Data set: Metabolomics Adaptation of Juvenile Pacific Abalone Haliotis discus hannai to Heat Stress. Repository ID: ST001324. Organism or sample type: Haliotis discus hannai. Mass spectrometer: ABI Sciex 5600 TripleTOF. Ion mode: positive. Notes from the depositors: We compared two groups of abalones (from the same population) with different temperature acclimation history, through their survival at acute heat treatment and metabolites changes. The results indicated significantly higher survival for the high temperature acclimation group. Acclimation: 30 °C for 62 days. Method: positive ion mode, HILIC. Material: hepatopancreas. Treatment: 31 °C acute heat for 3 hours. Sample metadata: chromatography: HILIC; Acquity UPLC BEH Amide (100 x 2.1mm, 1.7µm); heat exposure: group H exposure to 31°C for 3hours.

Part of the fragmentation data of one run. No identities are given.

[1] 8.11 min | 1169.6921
[188.0890]=50;
[214.1153]=50;
[647.1981]=50;
[696.3045]=50;
[769.0010]=50;
[818.8656]=50;
[845.0530]=50;
[858.7604]=50;
[870.0851]=100;
[870.6075]=43;
[871.6277]=50;
[877.3292]=50;
[880.2786]=50;
[880.4954]=50;
[880.9958]=50;
[1098.3655]=50;
[1109.7305]=50;
[1115.1768]=50;
[1115.8151]=50;
[1166.0457]=50;
[1166.6263]=50;
[1167.9275]=50

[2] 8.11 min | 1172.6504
[72.0840]=4;
[186.0862]=4;
[204.0798]=4;
[205.0768]=4;
[350.1494]=4;
[504.1752]=4;
[515.2092]=4;
[596.2169]=4;
[870.0934]=8;
[879.5825]=4;
[879.8076]=4;
[934.3217]=4;
[981.3495]=4;
[1051.1565]=4;
[1163.9688]=8;
[1168.7969]=8;
[1169.4119]=16;
[1169.6089]=30;
[1169.8300]=65;
[1170.0222]=100;
[1170.2241]=28;
[1170.4309]=8

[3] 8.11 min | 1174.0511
[186.0843]=9;
[188.0986]=5;
[439.1591]=5;
[449.1633]=5;
[651.1868]=5;
[691.3112]=5;
[707.2491]=5;
[851.1508]=5;
[887.3682]=5;
[931.3730]=5;
[1045.8054]=5;
[1084.3318]=5;
[1163.4510]=9;
[1165.0189]=9;
[1169.5801]=9;
[1169.8348]=9;
[1170.0222]=18;
[1170.2338]=9;
[1170.4213]=9;
[1172.2393]=9;
[1172.4509]=14;
[1174.0345]=100

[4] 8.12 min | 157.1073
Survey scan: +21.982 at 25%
[42.0461]=43;
[43.0203]=50;
[44.0514]=50;
[53.0428]=43;
[55.0542]=50;
[56.0544]=50;
[57.0732]=43;
[58.0627]=50;
[60.0518]=43;
[69.0726]=50;
[70.0724]=50;
[70.9279]=43;
[72.0805]=50;
[73.0285]=50;
[79.0601]=43;
[82.0504]=50;
[83.0629]=50;
[84.0636]=50;
[97.0605]=50;
[110.0722]=50;
[111.0770]=100;
[128.0438]=50

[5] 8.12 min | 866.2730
[72.0817]=33;
[86.1012]=33;
[110.0604]=67;
[115.1571]=33;
[170.0737]=33;
[186.0805]=33;
[204.0980]=100;
[240.0978]=33;
[245.1122]=33;
[248.1179]=67;
[340.1119]=67;
[350.1312]=33;
[391.1622]=67;
[409.1746]=33;
[412.1419]=33;
[416.2001]=33;
[462.1306]=33;
[501.0943]=33;
[512.1678]=33;
[516.1987]=33;
[557.2045]=33;
[806.2759]=67

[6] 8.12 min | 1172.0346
[86.0569]=25;
[145.0492]=50;
[204.0839]=50;
[366.1288]=25;
[391.1122]=25;
[394.1668]=50;
[499.1898]=25;
[505.2109]=25;
[520.1782]=25;
[545.1397]=25;
[641.4163]=25;
[642.2422]=25;
[665.2583]=25;
[699.2485]=50;
[732.1525]=25;
[831.3347]=50;
[851.2454]=50;
[866.1231]=50;
[866.4581]=50;
[866.6774]=50;
[1168.1825]=50;
[1172.0281]=100

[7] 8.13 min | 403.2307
[84.0842]=29;
[86.0608]=29;
[96.0511]=29;
[99.0839]=29;
[100.1161]=33;
[101.0745]=29;
[112.1162]=67;
[114.1009]=33;
[129.0364]=33;
[168.0911]=33;
[175.1340]=33;
[196.1368]=100;
[210.1570]=33;
[214.1421]=33;
[227.1493]=33;
[229.1658]=33;
[241.1550]=33;
[244.1539]=33;
[264.1924]=33;
[323.1997]=33;
[340.2234]=67;
[358.2422]=33

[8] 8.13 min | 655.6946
[70.0677]=80;
[84.0791]=40;
[98.0598]=40;
[126.0591]=100;
[129.1098]=60;
[130.1097]=20;
[179.1156]=20;
[186.0959]=20;
[195.1128]=100;
[196.1033]=20;
[240.1348]=20;
[259.0850]=20;
[275.1114]=20;
[300.1342]=20;
[337.1820]=20;
[345.2183]=20;
[436.2517]=40;
[558.2731]=40;
[590.6202]=80;
[590.9651]=60;
[622.9835]=60;
[623.3237]=80

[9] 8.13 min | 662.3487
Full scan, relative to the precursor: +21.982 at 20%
[70.0677]=4;
[98.0598]=4;
[160.0991]=8;
[175.1265]=4;
[216.1436]=4;
[222.0989]=4;
[337.1820]=4;
[495.1978]=4;
[504.6994]=4;
[558.2797]=4;
[558.6085]=4;
[565.2341]=4;
[572.3123]=4;
[590.6339]=21;
[590.9651]=17;
[622.9799]=17;
[623.3097]=13;
[623.6465]=8;
[655.3354]=87;
[655.6556]=100;
[655.9939]=37;
[662.3510]=42

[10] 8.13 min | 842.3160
[204.0920]=20;
[215.0706]=20;
[232.1195]=20;
[325.1226]=20;
[369.1439]=20;
[434.1995]=20;
[449.1396]=20;
[450.2959]=20;
[469.2509]=20;
[590.6168]=20;
[591.3000]=20;
[622.6398]=20;
[622.9694]=40;
[623.3027]=20;
[623.6536]=20;
[649.6746]=20;
[654.7096]=20;
[655.3246]=100;
[655.6592]=80;
[656.0047]=40;
[662.3401]=60;
[662.6548]=40

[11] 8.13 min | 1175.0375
[129.0539]=33;
[204.0819]=67;
[231.1357]=33;
[391.1650]=33;
[590.6168]=33;
[590.9651]=67;
[591.2761]=33;
[655.3174]=33;
[655.6664]=100;
[655.9831]=100;
[662.3149]=33;
[662.6657]=33;
[709.2802]=33;
[824.8969]=33;
[841.8048]=33;
[842.1066]=33;
[842.2860]=67;
[842.6368]=33;
[842.8040]=33;
[1012.3042]=33;
[1165.9406]=33;
[1175.0367]=100

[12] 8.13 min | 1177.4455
[204.0859]=25;
[218.1024]=25;
[245.1122]=25;
[623.3202]=25;
[655.3462]=25;
[655.6376]=25;
[655.9831]=50;
[784.8805]=25;
[841.9761]=50;
[842.1351]=25;
[842.2942]=25;
[842.5552]=25;
[1152.9113]=25;
[1159.4574]=25;
[1166.4156]=50;
[1166.5356]=25;
[1173.8232]=25;
[1174.3577]=25;
[1174.9067]=50;
[1175.2102]=50;
[1175.4030]=50;
[1177.4369]=100

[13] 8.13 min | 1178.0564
[175.1265]=67;
[204.0880]=100;
[232.1216]=33;
[275.0904]=33;
[462.1608]=33;
[589.1662]=33;
[655.3210]=33;
[706.2557]=67;
[779.2883]=33;
[842.2982]=33;
[851.2331]=33;
[852.2173]=33;
[955.3404]=33;
[1064.8513]=33;
[1101.4513]=33;
[1118.3142]=33;
[1136.8873]=33;
[1161.2333]=33;
[1174.8152]=67;
[1175.0367]=67;
[1175.2198]=67;
[1175.6149]=100

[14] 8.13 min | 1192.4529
[129.0523]=33;
[204.0900]=33;
[462.1668]=33;
[606.2786]=33;
[693.2526]=33;
[851.2577]=33;
[959.3797]=33;
[1031.3954]=33;
[1079.9545]=33;
[1119.4330]=67;
[1174.8296]=67;
[1175.0031]=67;
[1175.4221]=100;
[1177.1958]=67;
[1177.4562]=67;
[1177.6346]=67;
[1177.8419]=67;
[1177.9578]=67;
[1178.2181]=100;
[1178.4979]=67;
[1178.6138]=67;
[1178.9852]=67

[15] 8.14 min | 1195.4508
[170.0865]=20;
[175.0875]=20;
[188.0949]=20;
[204.0940]=20;
[364.1472]=20;
[563.2614]=20;
[731.3124]=20;
[851.2249]=20;
[895.3063]=20;
[1026.9594]=20;
[1035.3888]=20;
[1047.8383]=20;
[1059.7399]=20;
[1174.8248]=40;
[1177.7841]=40;
[1178.0300]=40;
[1178.2278]=40;
[1178.4159]=40;
[1192.4761]=40;
[1192.6411]=60;
[1192.8693]=40;
[1195.4673]=100

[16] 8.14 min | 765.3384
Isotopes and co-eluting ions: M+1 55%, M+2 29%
[70.0677]=33;
[82.0428]=29;
[84.0469]=29;
[125.0750]=29;
[126.0623]=33;
[127.0440]=29;
[163.0679]=67;
[168.0601]=33;
[170.0847]=33;
[188.0872]=67;
[325.1227]=33;
[375.1840]=33;
[377.1518]=33;
[391.1651]=100;
[409.1776]=33;
[578.1701]=33;
[583.2836]=29;
[605.2930]=33;
[665.8277]=33;
[666.3391]=67;
[753.2769]=33;
[765.3273]=67

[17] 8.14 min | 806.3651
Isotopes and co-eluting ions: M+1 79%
[138.0561]=33;
[152.0764]=33;
[170.0847]=33;
[188.0911]=33;
[204.0800]=49;
[205.0910]=33;
[211.1116]=33;
[222.0969]=16;
[229.1233]=49;
[247.1273]=16;
[366.1478]=16;
[380.1187]=16;
[391.1734]=81;
[392.1552]=16;
[409.1833]=16;
[416.2088]=49;
[603.2895]=33;
[619.2887]=33;
[637.2805]=16;
[651.7360]=16;
[765.2884]=16;
[806.3599]=100

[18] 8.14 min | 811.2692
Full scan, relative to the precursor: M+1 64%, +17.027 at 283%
[163.0643]=33;
[204.0900]=67;
[229.1148]=67;
[325.1075]=100;
[366.1021]=33;
[391.1623]=67;
[409.1747]=33;
[416.1945]=33;
[446.1695]=33;
[574.2571]=33;
[619.2607]=67;
[630.1876]=29;
[634.2156]=29;
[651.7646]=29;
[657.2004]=29;
[661.7763]=29;
[666.7345]=29;
[765.3934]=67;
[772.2745]=33;
[790.9514]=33;
[806.3599]=100;
[806.8069]=33

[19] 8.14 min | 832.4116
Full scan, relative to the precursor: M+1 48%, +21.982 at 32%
[145.0492]=5;
[281.0565]=9;
[325.1277]=9;
[355.0657]=14;
[429.0992]=9;
[503.0908]=5;
[588.3412]=5;
[649.1806]=5;
[683.3392]=4;
[690.6320]=4;
[694.2708]=4;
[695.0004]=4;
[743.3323]=5;
[758.0864]=5;
[805.7216]=5;
[811.3477]=5;
[814.3646]=5;
[815.2350]=5;
[828.8774]=5;
[829.0594]=5;
[829.3467]=5;
[832.4172]=100

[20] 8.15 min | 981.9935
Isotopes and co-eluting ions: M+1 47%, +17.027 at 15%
[170.0829]=25;
[188.0930]=25;
[204.0900]=25;
[229.1212]=25;
[304.1819]=25;
[394.1558]=25;
[733.2559]=25;
[796.6725]=21;
[798.6292]=21;
[800.3456]=21;
[803.9316]=21;
[805.8931]=21;
[806.0687]=21;
[811.7600]=21;
[822.2919]=21;
[829.1687]=25;
[854.2372]=25;
[867.0293]=25;
[867.2238]=100;
[956.1400]=25;
[964.1782]=25;
[973.4335]=25

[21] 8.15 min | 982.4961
[85.0289]=100;
[188.0872]=100;
[232.1153]=100;
[245.1233]=100;
[609.2755]=100;
[618.2715]=100;
[674.2558]=100;
[800.6955]=86;
[806.6113]=86;
[809.6634]=86;
[810.1913]=86;
[823.2230]=86;
[825.1796]=86;
[829.1282]=86;
[831.1689]=86;
[831.4160]=86;
[834.6526]=86;
[837.2326]=86;
[841.3525]=86;
[851.3358]=100;
[908.3760]=100;
[965.1428]=100

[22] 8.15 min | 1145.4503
[87.0426]=33;
[186.0786]=33;
[245.1167]=33;
[515.1777]=33;
[739.2194]=33;
[783.7040]=33;
[846.2101]=29;
[847.8829]=29;
[857.2997]=29;
[867.4597]=29;
[867.6377]=29;
[873.4714]=29;
[879.8332]=29;
[886.9042]=29;
[897.8691]=29;
[903.1867]=29;
[909.2827]=33;
[981.9182]=33;
[982.0723]=33;
[982.4510]=100;
[982.9664]=67;
[998.2563]=33

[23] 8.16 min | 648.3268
[70.0666]=100;
[104.0388]=82;
[126.0512]=100;
[188.0969]=100;
[248.2353]=100;
[295.1450]=100;
[360.1200]=100;
[387.0045]=100;
[401.0432]=100;
[431.2209]=100;
[476.1805]=100;
[493.2236]=100;
[537.1701]=100;
[557.2245]=100;
[560.2007]=100;
[567.2272]=100;
[572.2082]=100;
[579.1707]=100;
[604.2701]=100;
[630.2970]=100;
[646.2908]=100;
[646.8196]=100

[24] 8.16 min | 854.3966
[129.0571]=50;
[143.0758]=26;
[147.0822]=26;
[168.0711]=26;
[170.0939]=26;
[175.1154]=50;
[188.0911]=76;
[204.0920]=50;
[211.1075]=50;
[229.1191]=100;
[231.1315]=50;
[232.1260]=26;
[248.1202]=26;
[304.1917]=26;
[325.0999]=26;
[350.1313]=26;
[364.1231]=26;
[380.1570]=26;
[391.1790]=50;
[394.1474]=26;
[408.1890]=26;
[667.2390]=50

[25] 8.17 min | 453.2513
[100.1146]=12;
[209.1640]=19;
[210.1529]=17;
[226.1929]=11;
[227.1746]=6;
[326.2840]=8;
[336.2278]=16;
[435.3245]=100

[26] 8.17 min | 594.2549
[100.1146]=3;
[154.0862]=5;
[187.1093]=3;
[209.1680]=3;
[210.1549]=3;
[227.1746]=3;
[317.1273]=3;
[336.2303]=6;
[417.3101]=3;
[435.3245]=44;
[453.2108]=3;
[453.3454]=100;
[461.2004]=3;
[588.2419]=3

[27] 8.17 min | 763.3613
[85.0327]=33;
[126.0543]=33;
[156.0742]=33;
[168.0728]=33;
[174.0736]=33;
[175.1134]=33;
[187.1132]=33;
[198.0721]=33;
[204.0778]=67;
[215.0972]=100;
[283.0529]=33;
[294.1365]=33;
[335.1310]=33;
[366.1340]=33;
[464.1203]=33;
[470.2771]=33;
[496.2300]=33;
[508.1113]=67;
[594.2421]=33;
[629.3302]=33;
[630.3141]=33;
[695.4222]=67

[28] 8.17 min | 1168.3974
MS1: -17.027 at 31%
[84.0829]=14;
[161.0428]=14;
[163.0570]=14;
[305.0867]=14;
[325.1123]=100;
[375.1755]=14;
[391.1675]=14;
[485.1423]=36;
[487.1593]=98;
[629.1786]=21;
[647.1873]=29;
[649.2159]=83;
[809.2669]=29;
[811.2670]=47;
[827.2390]=21;
[953.2822]=29;
[971.3162]=58;
[973.3187]=29;
[989.3203]=21;
[1133.3501]=21;
[1151.3461]=21;
[1168.3981]=36

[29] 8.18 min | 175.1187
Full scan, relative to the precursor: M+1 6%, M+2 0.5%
[60.0605]=9;
[70.0689]=100;
[71.0521]=2;
[116.0742]=3;
[130.1016]=2

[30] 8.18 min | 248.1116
[46.0680]=67;
[69.0761]=67;
[70.0665]=33;
[71.0723]=29;
[72.0864]=29;
[75.0574]=29;
[80.0528]=29;
[83.0514]=100;
[84.0842]=29;
[85.0301]=29;
[86.0621]=29;
[87.0465]=33;
[89.0481]=29;
[100.0795]=67;
[110.0397]=33;
[111.0488]=33;
[112.0819]=67;
[146.9134]=33;
[175.0892]=33;
[177.1051]=67;
[184.1303]=33;
[202.1392]=33

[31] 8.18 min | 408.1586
[46.0670]=33;
[78.9814]=33;
[86.0608]=33;
[104.1090]=67;
[129.1033]=33;
[149.0262]=67;
[166.1254]=33;
[180.1080]=67;
[184.0712]=67;
[208.1065]=33;
[223.1724]=33;
[225.1269]=100;
[226.1084]=33;
[228.1670]=33;
[236.0906]=33;
[253.1143]=100;
[260.1989]=33;
[263.1267]=33;
[264.1695]=33;
[307.1913]=33;
[328.0989]=33;
[335.1927]=33

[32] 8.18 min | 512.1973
[85.0871]=50;
[89.0601]=50;
[102.0956]=50;
[114.0528]=50;
[127.0170]=50;
[138.0544]=50;
[168.0673]=100;
[175.1246]=50;
[186.0728]=100;
[195.1166]=50;
[204.0919]=100;
[213.0986]=50;
[217.1073]=50;
[231.1099]=50;
[293.1395]=43;
[315.1184]=100;
[327.1908]=50;
[408.2085]=100;
[431.1447]=50;
[449.3002]=50;
[494.2505]=50;
[512.2025]=100

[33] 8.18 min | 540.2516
[70.0677]=100;
[89.0614]=50;
[115.0741]=50;
[126.0527]=50;
[133.0854]=100;
[187.0709]=50;
[219.0621]=50;
[225.0594]=50;
[281.1388]=50;
[282.0467]=50;
[283.0624]=50;
[284.0373]=50;
[364.2140]=43;
[371.1417]=43;
[383.2481]=43;
[386.2250]=43;
[387.1452]=43;
[397.1519]=50;
[418.0338]=50;
[512.1485]=50;
[516.2783]=100;
[522.1830]=50

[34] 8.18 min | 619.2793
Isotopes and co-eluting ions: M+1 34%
[129.1017]=25;
[138.0593]=25;
[168.0618]=25;
[169.0982]=25;
[170.0754]=25;
[186.0804]=25;
[188.0813]=25;
[204.0878]=50;
[211.1134]=100;
[213.0945]=25;
[229.1210]=50;
[391.1564]=25;
[405.7478]=21;
[406.2093]=21;
[409.1517]=25;
[416.1941]=50;
[419.0486]=21;
[429.2764]=21;
[445.7834]=21;
[455.2983]=21;
[540.2323]=75;
[601.2130]=25

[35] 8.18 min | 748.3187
[147.0633]=50;
[186.0823]=50;
[204.0778]=50;
[239.0927]=50;
[293.1131]=100;
[316.1420]=50;
[350.1468]=43;
[511.2934]=43;
[568.2447]=43;
[569.2166]=43;
[577.8656]=43;
[582.2892]=43;
[602.2953]=43;
[609.2230]=43;
[609.8127]=43;
[613.0721]=43;
[619.2708]=50;
[620.6494]=43;
[621.3077]=43;
[658.2342]=50;
[658.5695]=50;
[745.3713]=50

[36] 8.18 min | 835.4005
[211.1073]=50;
[275.1089]=50;
[281.0587]=50;
[355.0575]=50;
[430.2028]=50;
[464.0991]=50;
[580.2428]=50;
[658.5948]=50;
[664.2073]=43;
[667.4526]=43;
[669.2037]=43;
[669.9200]=43;
[671.8892]=43;
[673.3215]=43;
[684.1471]=43;
[684.6177]=43;
[685.2502]=43;
[687.0539]=43;
[689.2547]=43;
[748.2554]=50;
[826.8874]=50;
[835.4113]=100

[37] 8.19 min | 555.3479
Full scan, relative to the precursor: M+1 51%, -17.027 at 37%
[55.0583]=8;
[56.0491]=8;
[65.0386]=4;
[67.0565]=8;
[68.0544]=3;
[70.0712]=4;
[71.0510]=3;
[84.0855]=100;
[86.1025]=3;
[87.1003]=3;
[88.0722]=3;
[100.1189]=3;
[101.0716]=4;
[334.1387]=4;
[337.1689]=4;
[362.8047]=3;
[371.2040]=3;
[374.0957]=3;
[381.1849]=3;
[385.1956]=3;
[388.1689]=4;
[389.1940]=3

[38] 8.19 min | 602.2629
[85.0145]=29;
[129.0555]=33;
[147.0633]=67;
[170.0864]=29;
[171.0665]=29;
[227.0942]=33;
[293.1299]=33;
[370.2408]=29;
[385.6729]=29;
[394.1750]=29;
[403.9213]=29;
[408.2369]=29;
[411.2607]=29;
[414.1383]=29;
[423.1001]=29;
[440.3202]=29;
[441.3086]=29;
[467.2711]=67;
[511.1695]=33;
[519.3001]=33;
[523.0118]=33;
[555.3416]=100

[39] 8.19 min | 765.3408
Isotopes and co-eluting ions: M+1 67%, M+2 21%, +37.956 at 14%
[70.0665]=33;
[104.0588]=33;
[126.0575]=33;
[138.0626]=33;
[170.0846]=67;
[175.0800]=33;
[188.0929]=67;
[204.0879]=67;
[206.1003]=67;
[258.1245]=33;
[375.1728]=100;
[391.1648]=100;
[409.1830]=67;
[558.1932]=33;
[568.2012]=29;
[578.2407]=67;
[579.2582]=29;
[585.1174]=29;
[591.3476]=29;
[602.2437]=33;
[602.8094]=33;
[765.3384]=100

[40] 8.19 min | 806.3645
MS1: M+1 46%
[138.0610]=7;
[152.0729]=13;
[169.0927]=7;
[170.0846]=20;
[186.0804]=7;
[188.0890]=20;
[204.0899]=20;
[206.1024]=7;
[211.1114]=13;
[222.0967]=13;
[229.1296]=13;
[247.1272]=7;
[375.1538]=7;
[391.1620]=100;
[392.1410]=7;
[409.1688]=20;
[416.1970]=72;
[434.2140]=7;
[496.1800]=7;
[557.1545]=7;
[603.2925]=13;
[619.2813]=33

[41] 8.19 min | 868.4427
[73.0321]=29;
[85.0262]=29;
[97.0300]=33;
[129.0603]=29;
[130.0503]=29;
[170.0772]=33;
[188.0890]=33;
[204.0899]=33;
[391.1898]=33;
[416.2085]=67;
[603.2718]=33;
[690.8420]=29;
[691.3149]=33;
[691.6992]=29;
[703.7853]=29;
[765.3423]=33;
[805.8766]=33;
[806.0441]=33;
[806.3633]=100;
[824.3235]=33;
[866.5571]=33;
[868.4485]=67

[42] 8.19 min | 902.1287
[175.1209]=67;
[204.0919]=33;
[275.1136]=33;
[407.1757]=33;
[668.1063]=33;
[713.1511]=29;
[717.3228]=29;
[718.2753]=29;
[721.2423]=29;
[736.7489]=29;
[737.3212]=29;
[737.9929]=29;
[739.9946]=29;
[749.3937]=29;
[752.2817]=29;
[753.0450]=29;
[765.3384]=33;
[806.3314]=33;
[868.1297]=100;
[868.4403]=100;
[868.7841]=67;
[868.9580]=33

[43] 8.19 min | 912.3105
[114.0588]=20;
[120.0717]=20;
[156.0636]=20;
[175.1227]=20;
[204.0919]=20;
[205.0728]=20;
[232.1194]=20;
[274.1192]=20;
[512.1708]=20;
[759.1464]=20;
[765.3851]=20;
[772.3130]=20;
[859.3412]=20;
[867.3184]=20;
[868.1049]=40;
[868.4237]=60;
[868.6060]=20;
[868.7633]=60;
[870.2758]=20;
[901.7845]=40;
[902.1390]=100;
[902.4472]=60

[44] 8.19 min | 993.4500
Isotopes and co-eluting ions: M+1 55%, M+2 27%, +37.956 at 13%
[170.0827]=9;
[215.0973]=4;
[222.1009]=9;
[247.1249]=4;
[375.1837]=9;
[391.1676]=22;
[409.1915]=9;
[416.1999]=13;
[434.1935]=4;
[603.2925]=9;
[619.2673]=22;
[637.2872]=13;
[806.3554]=44;
[902.1390]=9;
[902.4429]=13;
[902.5781]=9;
[911.7796]=9;
[912.1191]=100;
[912.2464]=9;
[912.4544]=59;
[912.7897]=9;
[993.4529]=31

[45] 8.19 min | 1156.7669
[83.0488]=20;
[171.0885]=20;
[188.0929]=60;
[204.0859]=20;
[206.1165]=20;
[232.1044]=20;
[375.1647]=20;
[376.1697]=20;
[380.1403]=20;
[391.1870]=20;
[393.1713]=20;
[578.2441]=40;
[579.2549]=20;
[619.2848]=20;
[694.3258]=20;
[765.3034]=40;
[766.3067]=20;
[783.3376]=40;
[912.1191]=80;
[912.4586]=100;
[993.4087]=40;
[993.9003]=40

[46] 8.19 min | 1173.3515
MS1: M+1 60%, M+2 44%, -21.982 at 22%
[70.0642]=33;
[111.0429]=33;
[126.0559]=33;
[170.0827]=33;
[232.1151]=33;
[391.1648]=33;
[578.2238]=67;
[667.2531]=33;
[765.3267]=67;
[767.2834]=33;
[902.0673]=33;
[912.1276]=100;
[912.4671]=67;
[952.8702]=33;
[973.3758]=29;
[975.2356]=29;
[980.3417]=29;
[981.9086]=29;
[1106.2130]=33;
[1155.3217]=33;
[1156.3297]=33;
[1156.8649]=33

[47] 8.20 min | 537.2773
[73.0501]=28;
[147.0667]=43;
[148.0722]=14;
[149.0416]=14;
[208.0254]=14;
[222.0821]=28;
[223.0611]=28;
[281.0469]=71;
[282.0490]=100;
[326.9723]=14;
[327.9564]=14;
[341.0273]=14;
[342.0219]=28;
[375.1756]=14;
[405.2045]=14;
[415.0396]=14;
[416.0365]=71;
[430.1037]=14;
[474.2777]=14;
[504.1090]=28;
[507.3197]=14;
[537.2739]=43

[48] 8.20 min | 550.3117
[84.0855]=33;
[86.0960]=16;
[102.0602]=16;
[127.0962]=16;
[129.1034]=16;
[147.0650]=16;
[163.0588]=16;
[186.0881]=33;
[207.0314]=33;
[219.0829]=16;
[221.0822]=100;
[281.0469]=33;
[282.0632]=16;
[295.1061]=16;
[343.1689]=16;
[363.1796]=16;
[365.1076]=16;
[366.1448]=16;
[369.1087]=16;
[378.1510]=16;
[498.1823]=33;
[550.3095]=81

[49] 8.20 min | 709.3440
[120.0640]=25;
[138.0560]=25;
[168.0673]=25;
[186.0785]=25;
[187.1093]=50;
[188.0871]=25;
[204.0959]=25;
[206.0681]=25;
[221.1156]=25;
[222.0737]=25;
[235.1156]=25;
[316.1396]=25;
[358.1756]=25;
[366.1314]=25;
[369.1492]=50;
[384.1345]=25;
[422.1959]=25;
[467.2286]=50;
[517.5883]=25;
[550.3095]=75;
[618.2816]=50;
[709.3510]=100

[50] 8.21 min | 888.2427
[83.0501]=10;
[127.0439]=10;
[163.0571]=20;
[181.0806]=20;
[186.0728]=20;
[188.0852]=10;
[204.0879]=20;
[232.1237]=10;
[335.0487]=10;
[339.0915]=100;
[353.0691]=10;
[357.0993]=20;
[380.1129]=10;
[533.1452]=10;
[584.2033]=10;
[618.2921]=10;
[635.8512]=10;
[649.8176]=10;
[709.1189]=30;
[709.3697]=76;
[709.6017]=30;
[871.7730]=20

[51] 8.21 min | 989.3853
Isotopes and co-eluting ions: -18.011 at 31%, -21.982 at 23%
[128.0739]=33;
[205.0868]=33;
[218.0649]=33;
[232.1237]=33;
[248.1178]=33;
[323.9352]=33;
[366.1395]=67;
[369.1033]=33;
[394.1583]=33;
[408.1603]=33;
[461.0888]=33;
[486.2108]=67;
[495.2101]=67;
[654.3499]=33;
[709.1152]=100;
[709.3585]=67;
[709.6204]=67;
[709.8600]=33;
[719.8806]=33;
[787.3112]=33;
[850.3719]=33;
[980.4385]=67

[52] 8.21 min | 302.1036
[46.0747]=50;
[83.0501]=50;
[84.0804]=100;
[88.0893]=50;
[98.0863]=50;
[100.0781]=50;
[101.0378]=50;
[110.0589]=100;
[111.0726]=50;
[112.1132]=50;
[114.0934]=100;
[115.0741]=50;
[124.0774]=50;
[128.0708]=50;
[139.0933]=50;
[142.0908]=50;
[147.1196]=50;
[169.0781]=50;
[170.1359]=100;
[171.1603]=100;
[193.0806]=50;
[240.1217]=100

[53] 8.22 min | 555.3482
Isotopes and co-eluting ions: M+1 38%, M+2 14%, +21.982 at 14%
[84.0868]=1;
[86.0999]=1;
[100.0767]=1;
[114.0949]=1;
[120.0871]=1;
[129.1098]=1;
[147.1145]=1;
[169.0946]=1;
[175.1172]=1;
[198.1631]=1;
[201.0857]=1;
[202.0613]=1;
[270.1205]=1;
[281.1506]=1;
[296.2371]=1;
[297.1472]=1;
[311.0779]=1;
[340.2544]=1;
[364.1658]=3;
[424.3122]=3;
[537.3490]=3;
[555.3417]=100

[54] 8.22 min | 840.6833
[70.0665]=14;
[84.0572]=14;
[170.0791]=27;
[175.1135]=14;
[182.0862]=14;
[188.1006]=14;
[204.0859]=14;
[229.1169]=14;
[232.1194]=27;
[275.1113]=14;
[276.1285]=14;
[286.1871]=14;
[366.1960]=14;
[391.1649]=14;
[397.1436]=14;
[492.2220]=14;
[555.3417]=100;
[566.2000]=14;
[668.2409]=14;
[673.3071]=14;
[676.1725]=14;
[692.3167]=14

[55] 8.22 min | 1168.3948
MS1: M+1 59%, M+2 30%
[161.0464]=17;
[204.0839]=17;
[325.1149]=91;
[369.0952]=17;
[485.1548]=17;
[487.1688]=100;
[503.1504]=25;
[611.1532]=17;
[629.1823]=25;
[647.2018]=42;
[649.2018]=55;
[665.2038]=34;
[791.2355]=17;
[809.2472]=42;
[811.2712]=53;
[827.2756]=25;
[840.9405]=17;
[971.2990]=25;
[973.3146]=25;
[989.3029]=25;
[1028.3962]=17;
[1151.3322]=25

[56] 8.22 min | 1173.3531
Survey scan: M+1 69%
[175.1172]=7;
[188.1006]=4;
[270.1367]=4;
[316.1371]=4;
[481.2071]=4;
[487.1564]=4;
[562.2512]=4;
[649.1982]=4;
[668.2155]=4;
[691.3336]=4;
[818.6526]=7;
[840.4312]=7;
[840.6716]=4;
[971.3121]=4;
[973.2751]=4;
[998.2425]=4;
[1027.4410]=4;
[1074.4750]=4;
[1107.1295]=4;
[1156.4780]=7;
[1168.4656]=7;
[1173.3367]=100

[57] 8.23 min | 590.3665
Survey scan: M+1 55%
[72.0864]=33;
[114.0574]=29;
[130.1033]=33;
[202.0593]=33;
[217.1384]=33;
[234.0869]=33;
[245.1474]=33;
[263.1724]=67;
[273.1244]=33;
[316.1422]=33;
[369.1330]=33;
[391.2233]=100;
[428.1156]=33;
[430.2029]=33;
[435.1692]=33;
[462.2574]=33;
[504.1974]=33;
[544.2508]=33;
[545.2380]=67;
[555.2655]=33;
[572.2852]=33;
[573.1663]=33

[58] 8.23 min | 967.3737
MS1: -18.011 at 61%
[99.0433]=50;
[126.0528]=100;
[138.0544]=50;
[155.0401]=50;
[170.0699]=50;
[190.1026]=50;
[197.1121]=50;
[204.0859]=50;
[205.0849]=50;
[218.1003]=50;
[275.1253]=100;
[293.1348]=100;
[350.1469]=50;
[366.1234]=50;
[367.1324]=50;
[497.1792]=50;
[554.2130]=50;
[578.2340]=50;
[590.2581]=50;
[590.6337]=50;
[619.2954]=50;
[807.3814]=100

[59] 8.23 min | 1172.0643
[170.0846]=50;
[175.1228]=50;
[188.1006]=50;
[204.0839]=50;
[366.1503]=50;
[477.1773]=50;
[539.2139]=50;
[590.6064]=50;
[624.2326]=50;
[650.2083]=50;
[797.7275]=50;
[806.3436]=100;
[907.0927]=50;
[966.9811]=50;
[967.1384]=100;
[967.3045]=50;
[967.5143]=100;
[967.7591]=100;
[985.3818]=50;
[1017.8378]=50;
[1034.3218]=50;
[1051.3253]=50

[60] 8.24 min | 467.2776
[72.0841]=25;
[84.0830]=50;
[85.0833]=25;
[96.0814]=25;
[99.0560]=25;
[100.0782]=25;
[101.0830]=25;
[129.1035]=25;
[132.0904]=25;
[199.1199]=25;
[209.1438]=25;
[210.1490]=50;
[223.1474]=25;
[226.1382]=25;
[227.1431]=25;
[237.1543]=25;
[240.1414]=25;
[253.1503]=50;
[350.2076]=50;
[354.2374]=100;
[449.3185]=75;
[450.2991]=50
